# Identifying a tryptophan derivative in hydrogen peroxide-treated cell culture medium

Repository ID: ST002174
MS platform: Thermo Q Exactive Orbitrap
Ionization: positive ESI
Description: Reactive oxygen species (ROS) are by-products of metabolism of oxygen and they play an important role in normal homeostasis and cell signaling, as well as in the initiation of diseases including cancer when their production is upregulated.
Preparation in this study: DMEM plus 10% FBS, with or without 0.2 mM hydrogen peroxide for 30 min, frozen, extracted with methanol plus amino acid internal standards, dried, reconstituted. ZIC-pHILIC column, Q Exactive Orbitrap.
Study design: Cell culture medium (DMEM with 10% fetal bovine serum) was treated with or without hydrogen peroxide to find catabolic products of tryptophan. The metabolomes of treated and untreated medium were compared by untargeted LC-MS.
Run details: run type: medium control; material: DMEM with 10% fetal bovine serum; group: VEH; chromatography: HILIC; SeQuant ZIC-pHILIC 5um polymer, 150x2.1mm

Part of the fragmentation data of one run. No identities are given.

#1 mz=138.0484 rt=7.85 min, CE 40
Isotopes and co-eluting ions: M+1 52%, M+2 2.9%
+++ (50-100%): 63.0181; 91.0404; 91.1075
++ (15-50%): 73.0842; 92.1109; 138.0488
+ (0-15%): 61.0024; 70.0432; 74.0872; 89.0426; 102.0413; 109.0513

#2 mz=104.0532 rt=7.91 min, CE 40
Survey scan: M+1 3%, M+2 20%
+++ (50-100%): 61.0113
++ (15-50%): 53.8191; 56.0501; 61.4806
+ (0-15%): 52.2045; 96.8987; 98.5558

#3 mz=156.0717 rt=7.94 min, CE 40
+++ (50-100%): 60.0573; 63.0180; 109.0636; 138.0485
++ (15-50%): 107.0658; 156.0722
+ (0-15%): 58.0659; 77.0282; 78.0679; 89.0422; 89.0556; 91.0404; 121.8383

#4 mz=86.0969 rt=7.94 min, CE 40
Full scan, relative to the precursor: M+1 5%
+++ (50-100%): 70.0658
+ (0-15%): 50.5205; 50.7732; 59.6300; 63.2751; 65.9888

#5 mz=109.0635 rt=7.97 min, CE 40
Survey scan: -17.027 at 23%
+++ (50-100%): 60.0573; 63.0180
+ (0-15%): 53.5939; 56.5654; 59.1870; 77.0278; 78.2696; 84.7113; 98.1444

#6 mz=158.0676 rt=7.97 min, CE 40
+++ (50-100%): 58.0658; 60.0572
++ (15-50%): 63.0186; 111.0591; 148.8325

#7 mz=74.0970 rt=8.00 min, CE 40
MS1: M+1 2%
+++ (50-100%): 74.0971
+ (0-15%): 62.6568; 67.2436

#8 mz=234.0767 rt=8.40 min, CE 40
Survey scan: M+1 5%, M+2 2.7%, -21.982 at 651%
+++ (50-100%): 144.9926; 234.0769
++ (15-50%): 133.8452; 140.0440; 186.9441

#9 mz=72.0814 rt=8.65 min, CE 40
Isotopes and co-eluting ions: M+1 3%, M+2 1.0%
+++ (50-100%): 55.0550; 72.0814
++ (15-50%): 57.0580
+ (0-15%): 50.0830; 53.0393; 56.0500; 59.5041; 61.7447; 69.8144; 70.4750

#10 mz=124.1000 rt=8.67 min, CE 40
+++ (50-100%): 77.0919
++ (15-50%): 59.0683
+ (0-15%): 61.0650; 124.0992

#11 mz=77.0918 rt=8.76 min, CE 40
+++ (50-100%): 59.0684
++ (15-50%): 61.0651; 77.0919
+ (0-15%): 56.5474; 57.0527; 59.7615; 60.0572; 65.2172; 71.5769

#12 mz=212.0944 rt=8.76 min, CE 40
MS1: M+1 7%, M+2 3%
+++ (50-100%): 138.6090; 199.0798

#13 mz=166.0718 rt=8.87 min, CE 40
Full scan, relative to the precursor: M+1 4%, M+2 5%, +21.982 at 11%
+++ (50-100%): 166.0724
+ (0-15%): 88.8766; 120.0812; 158.8399

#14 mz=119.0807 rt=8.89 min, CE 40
+++ (50-100%): 72.0725; 73.0847
++ (15-50%): 56.0583; 72.0814; 119.0809
+ (0-15%): 55.0552; 56.0611

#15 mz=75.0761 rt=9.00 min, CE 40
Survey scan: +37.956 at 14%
+++ (50-100%): 75.0762
+ (0-15%): 73.0606

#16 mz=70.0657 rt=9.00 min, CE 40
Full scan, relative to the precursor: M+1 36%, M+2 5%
+++ (50-100%): 70.0658
+ (0-15%): 68.0501

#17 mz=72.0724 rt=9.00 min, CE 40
+++ (50-100%): 55.0549; 72.0725
++ (15-50%): 57.0580
+ (0-15%): 53.0393; 53.3906; 56.0501; 64.3953; 70.0571

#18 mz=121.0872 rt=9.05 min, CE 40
+++ (50-100%): 74.0791
++ (15-50%): 121.0875
+ (0-15%): 65.0814; 111.8724

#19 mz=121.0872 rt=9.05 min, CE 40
+++ (50-100%): 75.0762

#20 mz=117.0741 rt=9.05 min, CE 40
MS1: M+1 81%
+++ (50-100%): 71.0691
++ (15-50%): 70.0658; 117.0742

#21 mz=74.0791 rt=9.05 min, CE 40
+++ (50-100%): 74.0792
+ (0-15%): 72.0637

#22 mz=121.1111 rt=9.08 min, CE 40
+++ (50-100%): 74.0792
+ (0-15%): 51.2913; 110.4070

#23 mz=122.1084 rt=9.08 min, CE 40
+++ (50-100%): 75.0762
+ (0-15%): 93.5265

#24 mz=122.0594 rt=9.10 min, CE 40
+++ (50-100%): 75.0762

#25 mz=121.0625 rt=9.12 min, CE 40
+++ (50-100%): 74.0792

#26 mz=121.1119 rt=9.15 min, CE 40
+++ (50-100%): 74.0792
+ (0-15%): 87.4998

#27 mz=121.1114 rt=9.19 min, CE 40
+++ (50-100%): 74.0792
+ (0-15%): 56.5488; 56.9769; 78.2679; 100.5283; 115.4053

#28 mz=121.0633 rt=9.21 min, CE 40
+++ (50-100%): 74.0792

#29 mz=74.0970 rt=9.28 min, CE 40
+++ (50-100%): 74.0970
+ (0-15%): 52.0478; 72.0637

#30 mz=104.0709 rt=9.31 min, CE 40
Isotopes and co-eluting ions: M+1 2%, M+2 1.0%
+++ (50-100%): 51.2747; 57.3545; 67.5741; 100.5317

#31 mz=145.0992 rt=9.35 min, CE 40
+++ (50-100%): 98.0781; 145.0994
++ (15-50%): 127.0763
+ (0-15%): 54.0673; 64.0555; 78.0387; 114.0727

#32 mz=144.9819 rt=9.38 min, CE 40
+++ (50-100%): 98.0781
++ (15-50%): 127.0761
+ (0-15%): 62.9297; 64.9035; 70.0559; 114.0730; 116.0887; 121.9664

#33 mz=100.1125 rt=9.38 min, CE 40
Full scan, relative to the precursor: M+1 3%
+++ (50-100%): 51.2750; 57.0777; 72.0813; 77.1637; 86.3698; 100.1126

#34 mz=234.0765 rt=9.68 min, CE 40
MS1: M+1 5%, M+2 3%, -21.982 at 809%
+++ (50-100%): 144.9936; 234.0775
++ (15-50%): 85.9708; 101.0980; 133.8442; 150.9354; 157.0801; 186.9354; 201.8745

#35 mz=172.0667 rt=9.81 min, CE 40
+++ (50-100%): 77.0280
++ (15-50%): 60.0573; 78.0371; 172.0669
+ (0-15%): 107.0660; 133.8419; 154.0437

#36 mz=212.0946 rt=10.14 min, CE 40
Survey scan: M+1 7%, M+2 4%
+++ (50-100%): 51.3086; 52.4299; 52.8138; 56.5498; 60.1049; 78.3728; 87.0184; 97.8134; 107.7731; 147.6224; 157.0821; 181.9178

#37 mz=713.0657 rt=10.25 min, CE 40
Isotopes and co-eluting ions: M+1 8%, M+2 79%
+++ (50-100%): 56.0239; 259.7666; 290.2820; 338.0532; 542.6093; 709.0257

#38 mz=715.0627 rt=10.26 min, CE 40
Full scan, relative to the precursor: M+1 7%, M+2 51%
+++ (50-100%): 85.0701; 132.0158; 157.0773; 262.2873; 287.0481; 353.3929; 482.9989; 549.3065; 628.3339

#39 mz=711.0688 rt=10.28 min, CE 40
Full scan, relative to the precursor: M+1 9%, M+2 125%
+++ (50-100%): 177.0434; 285.0476; 336.0526; 338.0496
++ (15-50%): 71.0374; 133.8422; 179.0404; 226.1956; 290.2976; 350.0550; 391.0544; 442.0573; 444.0597; 446.7271; 708.9384

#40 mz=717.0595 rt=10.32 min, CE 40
+++ (50-100%): 59.3765; 66.4348; 72.6459; 84.6337; 134.6231; 139.0894; 144.2296; 353.4423; 461.6024; 628.3179; 709.8773

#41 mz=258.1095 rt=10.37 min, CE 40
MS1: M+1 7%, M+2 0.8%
+++ (50-100%): 104.1074
++ (15-50%): 218.0788; 258.1094
+ (0-15%): 60.0815; 71.0735; 86.0968; 86.1077; 98.9844; 124.9999; 153.0091; 184.0729; 186.9350; 218.1051

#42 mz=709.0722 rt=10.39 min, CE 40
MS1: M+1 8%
+++ (50-100%): 157.0765; 177.0435; 220.7919; 220.8159; 279.2498; 336.0537; 338.0498; 461.6520; 532.1431
++ (15-50%): 145.9466

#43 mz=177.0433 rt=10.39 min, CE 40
+++ (50-100%): 62.6571; 65.9130; 74.3899; 78.6581; 88.3575; 96.4975; 104.5047; 111.4946; 115.4070; 130.4839; 135.2325

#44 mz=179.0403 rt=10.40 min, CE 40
+++ (50-100%): 70.5209; 74.1678; 100.5280

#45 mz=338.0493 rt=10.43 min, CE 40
+++ (50-100%): 54.0743; 167.8621; 202.2406; 324.8555

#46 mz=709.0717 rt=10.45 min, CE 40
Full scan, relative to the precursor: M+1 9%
+++ (50-100%): 133.8431; 336.0535; 338.0494; 387.8826; 444.0551; 467.2657; 628.3428
++ (15-50%): 113.1355; 186.9337

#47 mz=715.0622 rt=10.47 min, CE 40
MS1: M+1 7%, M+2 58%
+++ (50-100%): 179.0406; 285.0471; 287.0442; 338.0487; 340.0449; 446.0507; 709.1435
++ (15-50%): 55.9480; 125.9249; 142.8730; 177.0430; 342.0428; 393.0512; 395.0461; 448.0411; 527.7924

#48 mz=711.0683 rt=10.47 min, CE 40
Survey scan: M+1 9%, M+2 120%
+++ (50-100%): 177.0434; 179.0403; 285.0472; 336.0511; 338.0486
++ (15-50%): 133.8421; 244.8081; 283.0502; 340.0458; 353.4261; 372.4376; 389.0563; 389.4351; 391.0541; 393.0444; 444.0544

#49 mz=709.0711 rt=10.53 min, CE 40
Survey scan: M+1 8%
+++ (50-100%): 157.0855; 195.7929; 226.2143; 264.8339; 338.0485

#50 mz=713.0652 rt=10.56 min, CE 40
+++ (50-100%): 218.0934
++ (15-50%): 54.3934; 56.5480; 62.6350; 90.5758; 115.4065; 121.6321; 172.7222; 179.0399; 366.3491

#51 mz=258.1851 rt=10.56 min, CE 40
+++ (50-100%): 220.1657
++ (15-50%): 59.0680; 104.1076; 125.1189; 186.9367

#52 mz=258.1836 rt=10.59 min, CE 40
+++ (50-100%): 104.1074; 222.1743; 222.1956
++ (15-50%): 72.9026; 106.9598; 186.9482

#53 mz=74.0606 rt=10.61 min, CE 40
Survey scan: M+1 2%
+++ (50-100%): 56.0502; 74.0606
++ (15-50%): 57.0342
+ (0-15%): 56.3557; 69.2291

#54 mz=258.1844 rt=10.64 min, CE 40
+++ (50-100%): 215.1062
++ (15-50%): 104.1072; 215.0811
+ (0-15%): 135.9658; 146.1912; 248.1857

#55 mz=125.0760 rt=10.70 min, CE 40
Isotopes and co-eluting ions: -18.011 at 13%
+++ (50-100%): 60.0573; 78.0678
++ (15-50%): 107.0657
+ (0-15%): 89.0553; 108.0140; 125.0754

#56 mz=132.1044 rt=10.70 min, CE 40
+++ (50-100%): 90.0556
+ (0-15%): 51.2931; 52.7344; 59.5510; 62.0986; 62.2676; 79.7042

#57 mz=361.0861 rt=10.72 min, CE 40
+++ (50-100%): 343.0769; 361.0878
++ (15-50%): 71.0737; 86.0968; 133.8478

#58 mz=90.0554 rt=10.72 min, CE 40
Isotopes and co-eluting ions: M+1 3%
+++ (50-100%): 72.0815
++ (15-50%): 56.9087; 90.0557

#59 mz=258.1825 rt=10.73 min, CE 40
+++ (50-100%): 218.1042; 218.1294
++ (15-50%): 59.9254; 71.0737; 132.9850

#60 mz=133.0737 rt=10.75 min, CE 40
+++ (50-100%): 91.0587
++ (15-50%): 90.0555
+ (0-15%): 56.5497; 64.3150; 65.1262; 78.2701; 83.2689; 115.4107; 117.4852; 128.7579

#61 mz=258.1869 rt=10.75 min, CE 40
+++ (50-100%): 218.1046
++ (15-50%): 63.0213; 104.1073; 208.2283; 218.1302

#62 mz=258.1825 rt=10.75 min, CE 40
+++ (50-100%): 104.1075; 220.1223; 220.1476
++ (15-50%): 61.5261

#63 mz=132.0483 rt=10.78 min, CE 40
+++ (50-100%): 90.0555
+ (0-15%): 86.0719; 87.0559; 114.0665; 115.0504

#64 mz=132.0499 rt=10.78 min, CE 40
+++ (50-100%): 90.0555
+ (0-15%): 87.0559; 114.0665; 115.0504

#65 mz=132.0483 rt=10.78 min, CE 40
+++ (50-100%): 90.0555
+ (0-15%): 87.0559; 114.0664; 115.0504

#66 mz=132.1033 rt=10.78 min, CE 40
+++ (50-100%): 90.0555
+ (0-15%): 87.0557; 92.8943; 114.0664

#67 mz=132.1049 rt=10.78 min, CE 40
+++ (50-100%): 90.0555
+ (0-15%): 87.0558; 121.8344

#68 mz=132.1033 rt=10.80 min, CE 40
+++ (50-100%): 90.0555
+ (0-15%): 67.3959; 68.2114; 78.6937; 103.7403; 108.5093

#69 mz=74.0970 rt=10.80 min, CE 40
+++ (50-100%): 56.0502; 74.0971
++ (15-50%): 57.0342
+ (0-15%): 54.8287; 64.1381

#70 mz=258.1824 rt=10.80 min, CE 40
+++ (50-100%): 104.1071; 220.1870
++ (15-50%): 212.8726; 214.9648

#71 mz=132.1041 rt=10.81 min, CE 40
+++ (50-100%): 90.0555
+ (0-15%): 87.0558; 114.0664; 115.0507

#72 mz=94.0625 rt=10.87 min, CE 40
+++ (50-100%): 78.8876; 83.4863; 86.9808

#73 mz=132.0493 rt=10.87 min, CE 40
+++ (50-100%): 90.0555
+ (0-15%): 87.0559; 114.0664; 115.0505

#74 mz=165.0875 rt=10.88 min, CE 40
+++ (50-100%): 118.0794
++ (15-50%): 89.0684; 165.0878
+ (0-15%): 60.0574; 73.0604; 87.0525; 88.0605; 100.0560; 102.0716
